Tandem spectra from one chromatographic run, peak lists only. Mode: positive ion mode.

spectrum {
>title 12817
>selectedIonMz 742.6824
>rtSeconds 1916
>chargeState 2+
|mz|Relative|
|:-:|:-:|
|52.261|6|
|58.065|83|
|74.096|22|
|77.283|6|
|85.217|6|
|92.739|6|
|105.070|49|
|117.070|9|
|122.096|9|
|131.086|13|
|186.944|7|
|215.298|8|
|325.940|6|
|355.300|9|
|384.325|65|
|386.341|100|
|391.359|8|
|401.353|33|
|403.369|21|
|431.778|8|
|461.188|7|
|529.429|7|
}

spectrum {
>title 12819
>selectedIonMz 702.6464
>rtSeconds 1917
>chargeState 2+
|mz|Relative|
|:-:|:-:|
|81.070|4|
|105.070|38|
|106.073|7|
|117.070|22|
|118.073|4|
|122.096|6|
|131.085|25|
|132.089|7|
|145.101|8|
|146.104|4|
|173.133|4|
|187.148|4|
|201.163|4|
|355.298|12|
|356.302|15|
|358.311|10|
|368.302|6|
|384.326|73|
|385.329|100|
|401.352|36|
|402.355|51|
|666.602|16|
}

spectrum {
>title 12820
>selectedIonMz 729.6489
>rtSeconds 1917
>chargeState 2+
|mz|Relative|
|:-:|:-:|
|95.086|5|
|105.070|52|
|117.070|30|
|122.096|9|
|131.085|31|
|145.101|9|
|159.116|4|
|187.148|5|
|201.164|6|
|355.298|13|
|383.329|11|
|384.326|100|
|385.329|22|
|386.341|41|
|387.345|7|
|401.352|47|
|402.352|6|
|403.366|9|
|412.357|68|
|429.385|30|
|667.609|5|
|693.624|10|
}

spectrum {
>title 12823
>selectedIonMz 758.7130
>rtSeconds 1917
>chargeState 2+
|mz|Relative|
|:-:|:-:|
|58.065|9|
|74.096|100|
|91.998|4|
|105.070|25|
|117.070|4|
|122.096|3|
|131.085|6|
|145.101|3|
|233.484|3|
|338.046|3|
|355.299|3|
|355.815|3|
|381.125|3|
|384.326|43|
|386.341|12|
|401.352|18|
|401.400|3|
|412.357|3|
|414.373|35|
|429.017|3|
|431.398|8|
|535.936|3|
}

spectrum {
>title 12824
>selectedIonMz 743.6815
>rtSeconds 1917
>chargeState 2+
|mz|Relative|
|:-:|:-:|
|58.065|42|
|59.060|100|
|60.365|6|
|72.653|5|
|73.803|5|
|74.096|8|
|84.299|6|
|88.647|7|
|89.030|6|
|100.670|6|
|105.070|22|
|109.976|6|
|164.219|7|
|215.295|7|
|384.325|25|
|385.326|22|
|386.341|35|
|387.344|37|
|401.350|12|
|402.356|12|
|403.369|12|
|484.770|7|
}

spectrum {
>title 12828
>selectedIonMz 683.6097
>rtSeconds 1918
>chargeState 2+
|mz|Relative|
|:-:|:-:|
|83.085|4|
|100.112|55|
|101.115|17|
|105.070|31|
|117.070|19|
|117.139|12|
|131.085|26|
|145.101|7|
|157.100|4|
|201.164|4|
|355.298|14|
|364.357|9|
|365.360|17|
|366.364|15|
|367.298|6|
|381.383|32|
|382.387|80|
|383.390|57|
|384.326|100|
|386.341|5|
|401.352|33|
|647.635|82|
}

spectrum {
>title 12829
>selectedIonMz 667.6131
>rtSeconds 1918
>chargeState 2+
|mz|Relative|
|:-:|:-:|
|100.112|51|
|101.115|15|
|105.070|84|
|117.070|11|
|117.139|12|
|122.096|7|
|131.086|15|
|145.101|7|
|355.300|6|
|365.360|10|
|366.368|6|
|367.374|10|
|381.383|15|
|382.386|30|
|383.393|28|
|384.326|49|
|384.401|31|
|385.405|23|
|386.341|100|
|401.353|7|
|403.369|7|
|649.651|41|
}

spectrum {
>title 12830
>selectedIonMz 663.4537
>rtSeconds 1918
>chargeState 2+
|mz|Relative|
|:-:|:-:|
|57.070|6|
|84.781|2|
|86.721|3|
|100.112|37|
|102.876|2|
|103.124|3|
|117.139|8|
|247.589|2|
|289.700|3|
|327.078|6|
|364.356|14|
|381.383|58|
|383.141|18|
|408.142|3|
|439.205|44|
|495.266|100|
|551.328|44|
|596.768|3|
|607.388|11|
|645.625|21|
}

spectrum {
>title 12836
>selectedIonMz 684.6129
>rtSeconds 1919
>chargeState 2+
|mz|Relative|
|:-:|:-:|
|95.086|7|
|100.112|30|
|101.115|14|
|105.070|51|
|106.073|12|
|117.070|26|
|131.085|27|
|145.102|11|
|355.299|11|
|356.303|17|
|365.361|8|
|366.365|8|
|381.383|13|
|382.387|40|
|383.389|40|
|384.326|81|
|384.386|17|
|385.329|100|
|386.342|22|
|401.352|31|
|402.355|36|
|648.637|44|
}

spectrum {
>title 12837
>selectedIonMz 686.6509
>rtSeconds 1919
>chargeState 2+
|mz|Relative|
|:-:|:-:|
|81.070|3|
|95.085|3|
|105.070|81|
|106.073|18|
|117.070|12|
|118.073|4|
|122.096|9|
|131.085|12|
|132.089|4|
|145.101|6|
|355.298|7|
|356.303|8|
|368.301|3|
|384.326|36|
|385.329|55|
|386.341|90|
|387.344|100|
|401.351|11|
|402.355|16|
|403.367|11|
|404.371|15|
|668.618|3|
}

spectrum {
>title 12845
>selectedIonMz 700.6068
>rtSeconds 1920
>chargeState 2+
|mz|Relative|
|:-:|:-:|
|57.070|8|
|105.070|100|
|106.073|11|
|117.070|16|
|122.096|19|
|131.085|24|
|143.016|14|
|356.302|12|
|358.309|12|
|382.308|15|
|383.313|15|
|384.327|57|
|385.330|52|
|386.341|65|
|387.347|9|
|399.338|11|
|400.346|10|
|401.358|31|
|402.356|17|
|417.346|12|
|418.351|15|
|664.583|12|
}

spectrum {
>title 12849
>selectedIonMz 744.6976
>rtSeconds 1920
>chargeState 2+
|mz|Relative|
|:-:|:-:|
|59.060|11|
|60.056|7|
|60.081|14|
|105.070|44|
|117.070|10|
|122.096|9|
|131.086|11|
|145.101|5|
|173.132|3|
|355.299|8|
|367.300|3|
|384.275|4|
|384.326|65|
|386.341|100|
|399.339|3|
|401.352|31|
|403.369|23|
|414.375|2|
|417.346|3|
|452.152|2|
|663.583|2|
|667.611|9|
}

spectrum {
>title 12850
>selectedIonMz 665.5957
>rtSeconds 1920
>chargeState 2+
|mz|Relative|
|:-:|:-:|
|55.054|2|
|71.086|1|
|81.070|1|
|83.085|6|
|95.085|2|
|97.101|2|
|100.112|99|
|105.070|3|
|107.187|1|
|109.101|1|
|117.139|22|
|131.085|1|
|364.357|22|
|366.373|26|
|381.383|100|
|382.386|2|
|383.399|100|
|384.326|6|
|484.342|1|
|629.631|2|
|647.644|68|
}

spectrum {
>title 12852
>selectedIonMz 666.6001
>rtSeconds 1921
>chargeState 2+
|mz|Relative|
|:-:|:-:|
|55.054|3|
|69.070|2|
|71.086|2|
|83.085|6|
|95.085|2|
|100.112|100|
|101.115|15|
|105.070|2|
|117.139|22|
|118.142|3|
|131.085|2|
|364.357|13|
|365.360|16|
|366.373|14|
|367.375|16|
|381.383|54|
|382.386|71|
|383.399|51|
|384.324|2|
|384.402|68|
|385.328|4|
|648.647|80|
}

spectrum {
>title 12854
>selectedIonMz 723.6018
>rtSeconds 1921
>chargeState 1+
|mz|Relative|
|:-:|:-:|
|59.049|2|
|59.061|4|
|89.867|1|
|205.958|2|
|215.100|1|
|217.096|1|
|256.267|1|
|495.269|2|
|503.773|2|
|661.149|2|
|723.600|100|
}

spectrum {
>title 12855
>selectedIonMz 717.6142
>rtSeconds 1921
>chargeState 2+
|mz|Relative|
|:-:|:-:|
|105.070|100|
|106.073|7|
|117.070|17|
|122.096|22|
|131.085|22|
|145.101|13|
|355.299|14|
|359.314|10|
|372.326|24|
|382.309|22|
|384.326|92|
|385.328|30|
|386.340|36|
|387.345|39|
|399.335|22|
|400.322|16|
|401.352|36|
|402.356|15|
|404.371|8|
|417.347|24|
|663.577|10|
|668.613|7|
}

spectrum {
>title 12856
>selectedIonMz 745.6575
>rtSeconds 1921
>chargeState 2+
|mz|Relative|
|:-:|:-:|
|59.060|5|
|60.056|4|
|60.081|11|
|105.070|40|
|106.073|5|
|117.070|12|
|122.096|7|
|131.085|19|
|145.101|5|
|355.299|15|
|356.301|5|
|367.300|5|
|384.325|100|
|385.329|28|
|386.341|38|
|387.345|45|
|401.352|68|
|402.356|15|
|403.368|9|
|404.370|10|
|665.600|17|
|668.615|5|
}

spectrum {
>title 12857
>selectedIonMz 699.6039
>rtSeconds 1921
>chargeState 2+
|mz|Relative|
|:-:|:-:|
|57.070|5|
|95.086|6|
|105.000|8|
|105.070|76|
|117.070|17|
|122.096|18|
|131.085|19|
|143.085|9|
|145.101|9|
|159.117|5|
|355.297|16|
|365.281|7|
|367.298|8|
|382.310|37|
|384.325|100|
|399.336|33|
|400.318|12|
|400.363|25|
|401.351|43|
|417.345|22|
|663.580|15|
|681.586|5|
}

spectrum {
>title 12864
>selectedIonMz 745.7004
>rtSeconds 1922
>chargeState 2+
|mz|Relative|
|:-:|:-:|
|59.061|4|
|60.056|5|
|60.081|13|
|105.070|46|
|106.073|5|
|117.070|13|
|122.096|8|
|131.085|18|
|143.085|4|
|145.101|9|
|355.298|15|
|367.298|4|
|384.326|100|
|385.328|24|
|386.341|39|
|387.345|37|
|401.352|64|
|402.355|13|
|403.367|9|
|404.370|11|
|665.599|17|
|668.618|5|
}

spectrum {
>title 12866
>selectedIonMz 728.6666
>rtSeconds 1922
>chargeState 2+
|mz|Relative|
|:-:|:-:|
|60.081|5|
|85.965|4|
|93.208|4|
|105.070|36|
|117.070|12|
|122.096|5|
|131.085|16|
|145.101|8|
|272.516|6|
|355.001|7|
|355.300|20|
|367.296|6|
|381.384|4|
|382.387|4|
|383.388|7|
|384.326|100|
|386.342|38|
|401.351|47|
|403.371|6|
|412.366|5|
|665.593|9|
|702.884|5|
}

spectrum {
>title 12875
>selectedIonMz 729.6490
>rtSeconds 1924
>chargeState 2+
|mz|Relative|
|:-:|:-:|
|81.070|5|
|105.070|67|
|117.070|27|
|122.096|14|
|131.085|32|
|145.101|11|
|159.117|6|
|173.132|6|
|201.163|6|
|355.298|18|
|383.329|8|
|384.326|100|
|385.329|20|
|386.341|49|
|387.345|8|
|395.335|5|
|401.352|47|
|402.355|9|
|403.369|12|
|412.357|77|
|429.384|33|
|693.622|6|
}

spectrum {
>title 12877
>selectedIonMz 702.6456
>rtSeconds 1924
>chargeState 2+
|mz|Relative|
|:-:|:-:|
|105.070|34|
|106.073|6|
|117.070|18|
|118.073|4|
|122.096|5|
|131.085|23|
|132.089|4|
|145.101|9|
|159.117|4|
|173.132|4|
|187.148|3|
|201.164|3|
|355.299|13|
|356.302|13|
|358.310|8|
|367.299|3|
|368.304|6|
|384.325|76|
|385.329|100|
|401.352|31|
|402.355|46|
|666.600|12|
}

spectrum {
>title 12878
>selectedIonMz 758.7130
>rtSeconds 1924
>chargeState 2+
|mz|Relative|
|:-:|:-:|
|58.065|12|
|72.081|3|
|74.096|100|
|105.070|26|
|117.070|3|
|122.096|4|
|131.085|5|
|173.132|4|
|174.233|3|
|180.866|3|
|355.299|7|
|367.297|4|
|384.325|46|
|386.340|9|
|401.239|3|
|401.350|21|
|414.372|41|
|431.398|10|
|665.598|6|
|695.645|3|
|717.202|3|
|774.134|3|
}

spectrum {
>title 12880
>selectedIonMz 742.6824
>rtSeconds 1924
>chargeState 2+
|mz|Relative|
|:-:|:-:|
|54.183|6|
|56.670|5|
|58.065|100|
|60.081|6|
|60.289|7|
|74.096|20|
|77.514|8|
|85.428|5|
|100.112|7|
|105.070|44|
|131.085|15|
|264.171|8|
|355.300|8|
|371.896|7|
|384.327|50|
|386.341|93|
|401.353|38|
|403.368|18|
|414.373|13|
|468.112|8|
|527.629|7|
|567.211|8|
}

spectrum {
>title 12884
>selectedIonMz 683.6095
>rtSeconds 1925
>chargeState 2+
|mz|Relative|
|:-:|:-:|
|81.070|3|
|83.085|3|
|95.085|4|
|100.112|47|
|101.115|13|
|105.070|29|
|117.070|15|
|117.139|8|
|118.142|3|
|131.085|21|
|145.102|8|
|355.299|11|
|364.358|6|
|365.359|16|
|366.363|11|
|367.298|3|
|381.383|33|
|382.387|77|
|383.390|48|
|384.325|100|
|401.352|30|
|647.635|70|
}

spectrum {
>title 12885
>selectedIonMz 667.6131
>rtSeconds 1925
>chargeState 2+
|mz|Relative|
|:-:|:-:|
|100.112|47|
|101.115|12|
|105.070|82|
|117.070|9|
|117.139|7|
|122.096|7|
|131.086|16|
|355.297|6|
|365.360|7|
|366.365|6|
|367.372|6|
|368.379|6|
|381.383|13|
|382.386|28|
|383.392|30|
|384.326|42|
|384.401|29|
|385.405|17|
|386.341|100|
|401.351|7|
|403.366|5|
|649.652|37|
}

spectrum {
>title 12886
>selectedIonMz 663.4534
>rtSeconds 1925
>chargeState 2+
|mz|Relative|
|:-:|:-:|
|53.894|2|
|57.070|8|
|58.673|3|
|71.737|3|
|100.112|33|
|117.138|5|
|120.947|3|
|133.721|2|
|142.662|3|
|327.077|5|
|352.594|3|
|364.357|16|
|364.511|3|
|379.371|3|
|381.383|59|
|383.139|19|
|391.495|3|
|439.203|54|
|495.265|100|
|551.327|40|
|607.387|9|
|645.631|20|
}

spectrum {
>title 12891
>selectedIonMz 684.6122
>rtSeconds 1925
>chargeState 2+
|mz|Relative|
|:-:|:-:|
|83.085|9|
|100.112|31|
|105.070|57|
|106.073|14|
|117.070|29|
|131.085|32|
|145.101|12|
|355.300|13|
|356.303|14|
|365.360|12|
|366.361|8|
|368.302|9|
|381.384|10|
|382.386|33|
|383.389|42|
|384.325|78|
|384.390|15|
|385.329|100|
|386.342|17|
|401.354|25|
|402.356|40|
|648.638|50|
}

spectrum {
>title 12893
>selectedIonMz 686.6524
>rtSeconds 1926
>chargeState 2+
|mz|Relative|
|:-:|:-:|
|83.085|3|
|95.085|4|
|105.070|80|
|106.073|17|
|117.070|14|
|118.073|3|
|122.096|12|
|131.085|17|
|132.089|4|
|145.101|6|
|355.300|7|
|356.301|8|
|368.303|3|
|384.325|34|
|385.329|54|
|386.341|80|
|387.344|100|
|401.352|10|
|402.356|16|
|403.367|12|
|404.371|15|
|668.611|5|
}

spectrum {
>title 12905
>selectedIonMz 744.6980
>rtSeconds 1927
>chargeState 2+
|mz|Relative|
|:-:|:-:|
|59.060|9|
|60.056|7|
|60.081|15|
|81.070|3|
|95.085|2|
|105.070|43|
|117.070|9|
|122.096|7|
|131.085|10|
|145.100|5|
|201.164|3|
|355.299|8|
|367.300|3|
|382.309|2|
|384.326|65|
|386.341|100|
|399.334|3|
|400.358|5|
|401.352|30|
|403.367|21|
|417.348|3|
|667.612|7|
}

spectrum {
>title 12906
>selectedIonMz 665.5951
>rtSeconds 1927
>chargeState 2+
|mz|Relative|
|:-:|:-:|
|55.054|3|
|73.945|1|
|83.085|5|
|85.101|1|
|95.085|2|
|97.101|2|
|98.096|1|
|100.112|97|
|105.070|2|
|117.070|1|
|117.138|22|
|121.060|1|
|131.085|1|
|215.935|1|
|364.356|25|
|366.372|23|
|381.383|100|
|383.399|98|
|384.325|5|
|388.766|2|
|497.274|2|
|647.644|74|
}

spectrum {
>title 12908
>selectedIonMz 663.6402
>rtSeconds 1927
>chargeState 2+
|mz|Relative|
|:-:|:-:|
|57.070|10|
|78.219|3|
|100.112|47|
|117.138|7|
|129.264|3|
|140.152|3|
|160.539|3|
|174.635|3|
|318.977|3|
|327.076|4|
|364.357|17|
|381.383|65|
|383.139|13|
|408.140|4|
|439.203|51|
|451.672|3|
|495.265|100|
|551.330|37|
|607.390|10|
|645.628|21|
|682.375|4|
|692.414|3|
}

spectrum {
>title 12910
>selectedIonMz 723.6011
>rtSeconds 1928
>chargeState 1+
|mz|Relative|
|:-:|:-:|
|59.049|2|
|59.061|4|
|60.081|1|
|68.052|1|
|139.844|1|
|452.074|1|
|461.444|1|
|538.008|2|
|558.296|1|
|693.650|2|
|695.480|2|
|723.599|100|
}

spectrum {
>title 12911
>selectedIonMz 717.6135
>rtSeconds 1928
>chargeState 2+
|mz|Relative|
|:-:|:-:|
|95.085|6|
|105.070|100|
|117.069|14|
|122.096|18|
|131.085|25|
|145.101|11|
|355.299|12|
|359.312|9|
|372.325|28|
|382.309|24|
|384.326|84|
|385.329|26|
|386.340|24|
|387.345|36|
|399.336|21|
|400.319|12|
|401.352|34|
|402.353|13|
|404.371|11|
|417.348|25|
|663.576|8|
|681.591|7|
}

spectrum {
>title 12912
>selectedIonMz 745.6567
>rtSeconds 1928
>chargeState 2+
|mz|Relative|
|:-:|:-:|
|59.060|4|
|60.081|13|
|105.070|40|
|106.073|5|
|117.070|16|
|122.096|9|
|131.085|15|
|145.101|7|
|187.148|4|
|355.299|14|
|356.304|4|
|367.299|5|
|384.325|100|
|385.329|31|
|386.341|32|
|387.344|44|
|401.352|63|
|402.357|11|
|403.368|9|
|404.370|11|
|665.597|22|
|668.612|7|
}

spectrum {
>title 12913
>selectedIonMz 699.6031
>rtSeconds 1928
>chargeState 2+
|mz|Relative|
|:-:|:-:|
|83.085|5|
|91.054|6|
|95.085|5|
|105.070|74|
|117.070|18|
|122.096|18|
|131.085|22|
|143.086|7|
|145.101|12|
|171.117|5|
|173.132|4|
|355.299|16|
|382.308|37|
|384.325|100|
|386.341|7|
|399.336|30|
|400.316|11|
|400.365|20|
|401.352|39|
|417.345|14|
|481.152|5|
|663.578|11|
}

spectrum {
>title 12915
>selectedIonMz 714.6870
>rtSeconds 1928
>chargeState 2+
|mz|Relative|
|:-:|:-:|
|58.065|4|
|74.096|3|
|81.070|3|
|95.086|3|
|105.070|69|
|106.073|4|
|117.070|6|
|122.096|9|
|131.085|9|
|145.101|4|
|358.308|6|
|384.325|22|
|385.327|16|
|386.341|100|
|387.344|5|
|401.353|6|
|402.355|9|
|403.366|13|
|414.372|31|
|415.376|34|
|431.398|4|
|604.375|3|
}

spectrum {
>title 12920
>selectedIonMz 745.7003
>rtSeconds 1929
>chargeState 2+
|mz|Relative|
|:-:|:-:|
|59.061|4|
|60.081|14|
|105.070|36|
|106.073|6|
|117.070|11|
|122.096|8|
|131.085|18|
|145.101|5|
|173.132|4|
|355.298|15|
|356.301|5|
|367.300|5|
|384.325|100|
|385.328|30|
|386.341|36|
|387.345|52|
|401.352|63|
|402.355|13|
|403.368|11|
|404.372|11|
|665.597|16|
|668.612|10|
}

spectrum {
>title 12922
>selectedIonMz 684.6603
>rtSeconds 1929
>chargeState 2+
|mz|Relative|
|:-:|:-:|
|100.112|35|
|101.115|16|
|105.070|56|
|106.073|8|
|117.070|26|
|118.073|8|
|131.085|39|
|145.101|13|
|355.297|18|
|356.302|15|
|366.362|10|
|368.302|9|
|381.382|15|
|382.386|38|
|383.389|50|
|384.325|88|
|384.392|16|
|385.329|100|
|386.340|28|
|401.352|21|
|402.356|30|
|648.639|46|
}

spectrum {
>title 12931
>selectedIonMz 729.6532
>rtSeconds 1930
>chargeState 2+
|mz|Relative|
|:-:|:-:|
|81.070|4|
|105.070|65|
|117.070|25|
|122.096|7|
|131.085|35|
|145.101|11|
|187.149|4|
|201.164|5|
|215.180|4|
|355.298|11|
|383.329|7|
|384.276|5|
|384.325|100|
|385.329|15|
|386.341|36|
|387.343|7|
|401.352|36|
|402.354|8|
|403.366|8|
|412.357|68|
|429.382|25|
|693.623|7|
}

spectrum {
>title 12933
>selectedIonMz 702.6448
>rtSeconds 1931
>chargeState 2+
|mz|Relative|
|:-:|:-:|
|105.070|35|
|106.073|7|
|117.070|18|
|118.073|4|
|122.096|5|
|131.085|25|
|132.089|6|
|145.101|7|
|159.117|3|
|173.132|3|
|187.148|4|
|201.163|5|
|355.299|10|
|356.302|13|
|358.308|9|
|367.299|4|
|368.301|7|
|384.325|75|
|385.328|100|
|401.352|35|
|402.355|49|
|666.599|14|
}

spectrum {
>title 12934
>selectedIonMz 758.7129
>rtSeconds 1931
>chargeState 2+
|mz|Relative|
|:-:|:-:|
|58.065|11|
|74.096|100|
|76.603|3|
|102.325|3|
|104.544|3|
|105.070|25|
|117.070|6|
|121.058|3|
|122.096|3|
|131.085|8|
|142.687|3|
|145.100|3|
|226.398|3|
|241.816|3|
|355.298|6|
|384.325|52|
|386.340|13|
|401.352|24|
|414.372|39|
|431.399|9|
|497.447|3|
|504.050|3|
}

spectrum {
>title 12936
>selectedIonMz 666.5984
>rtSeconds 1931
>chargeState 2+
|mz|Relative|
|:-:|:-:|
|55.054|4|
|59.049|2|
|71.086|1|
|83.085|5|
|85.101|2|
|95.085|2|
|100.112|100|
|101.115|17|
|105.070|2|
|117.138|24|
|118.142|3|
|151.494|2|
|364.357|10|
|365.359|15|
|366.372|11|
|367.376|16|
|381.384|48|
|382.386|61|
|383.399|52|
|384.402|64|
|385.328|3|
|648.647|76|
}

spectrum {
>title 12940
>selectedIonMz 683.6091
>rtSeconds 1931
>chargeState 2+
|mz|Relative|
|:-:|:-:|
|83.085|4|
|95.086|6|
|100.112|56|
|101.115|18|
|105.070|34|
|117.070|16|
|117.139|12|
|131.086|20|
|143.085|5|
|145.101|10|
|355.298|14|
|364.357|8|
|365.359|18|
|366.363|11|
|367.300|6|
|381.384|38|
|382.386|82|
|383.390|52|
|384.326|100|
|386.342|6|
|401.352|30|
|647.634|76|
}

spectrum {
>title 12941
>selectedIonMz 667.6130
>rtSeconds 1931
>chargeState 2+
|mz|Relative|
|:-:|:-:|
|81.070|5|
|95.085|5|
|100.112|51|
|101.115|14|
|105.070|93|
|117.070|14|
|117.138|11|
|122.096|8|
|131.085|16|
|145.101|7|
|355.298|8|
|365.361|5|
|367.371|10|
|381.383|13|
|382.386|27|
|383.393|25|
|384.326|49|
|384.401|31|
|385.404|19|
|386.341|100|
|403.366|6|
|649.650|38|
}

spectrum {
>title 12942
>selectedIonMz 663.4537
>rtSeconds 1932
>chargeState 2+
|mz|Relative|
|:-:|:-:|
|57.070|8|
|83.085|3|
|100.112|35|
|105.606|2|
|111.202|2|
|112.222|3|
|117.139|5|
|162.219|3|
|173.992|3|
|174.294|3|
|225.997|3|
|327.079|6|
|359.989|3|
|364.356|10|
|381.383|59|
|383.139|21|
|439.203|53|
|495.265|100|
|551.328|39|
|607.390|11|
|645.631|18|
|658.977|3|
}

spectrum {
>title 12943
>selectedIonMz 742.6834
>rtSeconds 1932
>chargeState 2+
|mz|Relative|
|:-:|:-:|
|58.065|100|
|60.056|6|
|68.098|6|
|74.096|15|
|74.553|6|
|100.748|7|
|105.070|43|
|112.534|6|
|117.070|10|
|120.815|6|
|139.648|6|
|156.200|6|
|174.450|6|
|194.810|7|
|272.664|7|
|272.701|7|
|355.298|9|
|384.326|73|
|386.341|92|
|401.351|36|
|403.367|23|
|414.371|11|
}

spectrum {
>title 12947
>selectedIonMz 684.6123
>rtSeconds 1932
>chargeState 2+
|mz|Relative|
|:-:|:-:|
|100.112|29|
|101.115|10|
|105.070|57|
|106.073|8|
|117.070|20|
|118.073|8|
|122.096|9|
|131.085|28|
|145.101|10|
|355.298|12|
|356.302|13|
|365.360|7|
|381.383|10|
|382.388|31|
|383.390|37|
|384.325|62|
|384.394|17|
|385.329|100|
|386.341|21|
|401.352|23|
|402.354|32|
|648.638|38|
}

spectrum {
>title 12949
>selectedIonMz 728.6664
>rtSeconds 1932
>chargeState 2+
|mz|Relative|
|:-:|:-:|
|58.873|6|
|60.081|6|
|62.358|4|
|87.675|5|
|95.085|6|
|105.070|39|
|105.076|7|
|108.298|5|
|115.210|5|
|117.070|15|
|121.091|5|
|122.096|7|
|131.086|15|
|207.340|5|
|355.299|16|
|367.297|9|
|384.325|100|
|386.342|49|
|401.352|55|
|403.371|8|
|647.633|10|
|665.602|11|
}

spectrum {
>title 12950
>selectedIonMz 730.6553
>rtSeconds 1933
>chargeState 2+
|mz|Relative|
|:-:|:-:|
|81.070|1|
|83.085|2|
|95.085|3|
|105.070|44|
|109.101|2|
|117.070|8|
|122.096|6|
|131.085|10|
|143.086|1|
|145.101|4|
|173.132|2|
|187.148|3|
|201.163|1|
|215.181|1|
|355.299|8|
|367.298|3|
|384.325|58|
|385.328|2|
|386.341|100|
|401.352|27|
|403.367|25|
|667.612|8|
}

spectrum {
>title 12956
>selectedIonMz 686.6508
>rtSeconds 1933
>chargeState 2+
|mz|Relative|
|:-:|:-:|
|95.086|4|
|105.070|81|
|106.073|19|
|117.070|11|
|118.073|3|
|120.081|3|
|122.096|10|
|131.085|14|
|132.088|4|
|143.085|3|
|145.101|4|
|355.298|6|
|356.302|8|
|384.326|36|
|385.329|46|
|386.341|78|
|387.345|100|
|401.353|9|
|402.355|14|
|403.366|11|
|404.371|14|
|668.612|3|
}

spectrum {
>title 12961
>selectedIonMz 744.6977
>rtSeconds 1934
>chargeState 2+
|mz|Relative|
|:-:|:-:|
|58.065|3|
|59.049|3|
|59.061|10|
|60.056|6|
|60.081|14|
|105.070|40|
|117.070|8|
|122.096|6|
|131.085|12|
|145.102|3|
|159.117|3|
|355.300|8|
|367.297|4|
|382.312|4|
|384.326|67|
|386.341|100|
|399.339|2|
|400.317|2|
|401.352|33|
|403.367|26|
|417.345|3|
|667.616|8|
}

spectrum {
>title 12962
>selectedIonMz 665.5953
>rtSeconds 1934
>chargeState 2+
|mz|Relative|
|:-:|:-:|
|55.054|3|
|57.070|1|
|67.054|1|
|81.069|1|
|83.085|6|
|100.112|96|
|105.069|2|
|109.101|1|
|117.069|1|
|117.138|18|
|131.085|2|
|135.117|1|
|212.293|1|
|255.033|1|
|364.357|26|
|366.373|27|
|381.383|93|
|383.399|100|
|384.324|5|
|629.633|1|
|647.644|70|
|670.064|1|
}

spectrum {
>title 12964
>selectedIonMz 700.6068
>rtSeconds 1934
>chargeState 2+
|mz|Relative|
|:-:|:-:|
|105.070|100|
|106.073|18|
|117.070|21|
|122.096|17|
|131.086|18|
|143.016|17|
|145.101|12|
|224.045|12|
|355.302|13|
|356.303|11|
|382.312|14|
|383.314|18|
|384.326|68|
|385.328|69|
|386.339|78|
|399.336|11|
|400.347|11|
|401.359|49|
|402.356|27|
|403.369|15|
|418.349|12|
|682.596|14|
}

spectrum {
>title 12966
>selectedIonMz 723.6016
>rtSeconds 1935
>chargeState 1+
|mz|Relative|
|:-:|:-:|
|59.049|2|
|59.061|3|
|68.062|1|
|291.321|1|
|307.997|1|
|322.084|1|
|495.265|2|
|723.600|100|
}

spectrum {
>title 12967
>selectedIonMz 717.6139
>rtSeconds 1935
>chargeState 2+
|mz|Relative|
|:-:|:-:|
|105.070|95|
|106.073|7|
|117.070|18|
|122.096|17|
|131.085|21|
|145.101|8|
|355.300|13|
|358.309|8|
|372.325|31|
|382.309|28|
|384.325|100|
|385.329|23|
|386.342|30|
|387.345|38|
|399.336|21|
|400.319|12|
|401.353|39|
|402.355|10|
|404.373|7|
|417.347|26|
|663.578|9|
|681.590|8|
}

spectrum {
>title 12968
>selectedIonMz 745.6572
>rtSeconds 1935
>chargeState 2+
|mz|Relative|
|:-:|:-:|
|59.049|4|
|59.060|4|
|60.056|6|
|60.081|15|
|105.070|54|
|117.070|13|
|122.096|8|
|131.086|17|
|145.101|4|
|201.164|4|
|355.301|16|
|367.299|6|
|384.325|100|
|385.329|38|
|386.341|38|
|387.345|41|
|401.352|69|
|402.355|17|
|403.366|10|
|404.373|14|
|665.596|19|
|668.609|7|
}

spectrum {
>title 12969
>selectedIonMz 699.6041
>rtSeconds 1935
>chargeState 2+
|mz|Relative|
|:-:|:-:|
|57.070|5|
|70.637|4|
|105.070|87|
|117.070|21|
|122.096|14|
|131.085|27|
|143.086|7|
|145.101|7|
|155.086|4|
|173.133|7|
|187.148|8|
|355.299|13|
|365.281|5|
|382.310|26|
|384.326|100|
|399.337|23|
|400.317|10|
|400.364|20|
|401.353|40|
|417.348|23|
|663.580|8|
|681.596|7|
}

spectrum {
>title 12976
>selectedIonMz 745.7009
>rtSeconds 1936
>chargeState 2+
|mz|Relative|
|:-:|:-:|
|60.081|10|
|105.070|41|
|106.073|7|
|117.070|12|
|122.096|6|
|131.085|16|
|145.101|7|
|173.132|3|
|201.164|4|
|297.217|3|
|355.298|13|
|367.299|4|
|384.326|100|
|385.330|29|
|386.341|34|
|387.345|42|
|401.352|64|
|402.355|15|
|403.368|6|
|404.371|12|
|665.598|21|
|668.615|9|
}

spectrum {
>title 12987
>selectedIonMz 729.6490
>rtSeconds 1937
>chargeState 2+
|mz|Relative|
|:-:|:-:|
|81.070|5|
|105.070|54|
|117.070|24|
|122.096|6|
|131.086|27|
|143.086|4|
|145.101|9|
|201.165|7|
|355.299|16|
|367.298|5|
|383.329|7|
|384.326|100|
|385.328|13|
|386.341|37|
|387.344|6|
|401.352|46|
|402.356|5|
|403.367|9|
|412.356|63|
|429.383|32|
|666.594|4|
|693.627|7|
}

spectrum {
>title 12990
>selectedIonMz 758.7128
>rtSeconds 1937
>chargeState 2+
|mz|Relative|
|:-:|:-:|
|58.065|10|
|74.096|100|
|105.070|24|
|117.070|6|
|121.067|3|
|122.096|8|
|123.757|3|
|131.086|6|
|138.291|3|
|144.078|3|
|145.101|6|
|220.395|3|
|251.624|3|
|355.298|7|
|384.325|38|
|386.340|9|
|401.352|23|
|414.372|37|
|431.400|5|
|561.776|3|
|580.106|3|
|665.596|3|
}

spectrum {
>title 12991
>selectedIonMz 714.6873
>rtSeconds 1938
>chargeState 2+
|mz|Relative|
|:-:|:-:|
|58.065|4|
|74.096|3|
|105.070|72|
|106.073|8|
|117.070|6|
|122.096|7|
|131.086|8|
|170.554|3|
|190.123|3|
|355.299|3|
|356.304|3|
|358.308|4|
|384.326|21|
|385.328|14|
|386.341|100|
|387.344|6|
|401.353|5|
|402.354|3|
|403.366|16|
|413.359|3|
|414.371|27|
|415.377|31|
}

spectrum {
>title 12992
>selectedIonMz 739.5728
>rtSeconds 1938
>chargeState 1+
|mz|Relative|
|:-:|:-:|
|59.061|83|
|72.912|8|
|258.887|9|
|278.965|8|
|381.384|20|
|534.381|10|
|645.633|9|
|739.582|100|
}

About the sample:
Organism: Homo sapiens
MS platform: Thermo Q Exactive Orbitrap
Sample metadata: time: 24 hours; genotype: wild type; material: lung cancer cells; method: reversed phase C30, positive mode; strain: A549; sample source: A549 cell line
Dataset: Compare lipid homeostasis in two distinct non-small cell lung cancer cell lines
